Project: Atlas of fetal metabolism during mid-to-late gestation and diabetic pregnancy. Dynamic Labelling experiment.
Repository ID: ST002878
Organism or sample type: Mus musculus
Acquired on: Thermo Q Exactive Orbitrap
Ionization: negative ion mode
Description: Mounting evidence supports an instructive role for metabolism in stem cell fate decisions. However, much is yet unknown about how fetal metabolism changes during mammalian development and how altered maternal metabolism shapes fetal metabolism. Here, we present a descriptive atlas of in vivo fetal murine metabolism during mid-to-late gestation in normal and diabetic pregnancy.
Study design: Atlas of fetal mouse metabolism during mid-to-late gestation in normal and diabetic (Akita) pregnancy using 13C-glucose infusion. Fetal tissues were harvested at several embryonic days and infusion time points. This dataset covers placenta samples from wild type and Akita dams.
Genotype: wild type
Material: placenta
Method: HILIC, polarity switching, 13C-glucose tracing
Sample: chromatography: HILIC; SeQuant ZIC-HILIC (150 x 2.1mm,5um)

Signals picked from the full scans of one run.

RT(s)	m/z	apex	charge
206	218.0912	1.7e4	-
206	214.0345	1.3e4	-
206	162.0662	1.2e4	-
206	163.9864	1.0e4	-
206	150.0004	9.2e3	-
209	215.0662	7.4e4	-
209	322.0760	6.7e4	-
209	190.0359	3.1e4	-
209	248.0531	2.8e4	-
209	185.0112	2.4e4	-
209	246.9915	1.7e4	-
209	165.0543	1.5e4	-
209	286.9111	1.3e4	-
212	146.0808	5.1e4	-
212	276.0608	1.6e4	-
212	114.9567	1.2e4	-
212	82.0397	1.2e4	-
212	256.0931	1.0e4	-
215	240.0842	6.6e4	-
215	164.0009	3.1e4	-
215	167.0157	2.6e4	-
215	125.8989	1.9e4	-
215	429.1894	1.8e4	-
215	242.9601	1.7e4	-
215	207.0375	1.4e4	-
215	298.9693	1.3e4	-
215	157.0103	1.3e4	-
218	88.0390	1.2e5	-
218	161.0077	1.1e5	-
218	356.0281	7.9e4	-
218	379.0141	5.2e4	-
218	370.9537	1.9e4	-
218	100.0026	1.9e4	-
218	236.0551	1.9e4	-
221	180.0322	9.5e4	-
221	187.9985	7.7e4	-
221	175.0603	3.4e4	-
221	309.1117	3.2e4	-
221	312.9073	1.6e4	-
221	235.0750	1.2e4	-
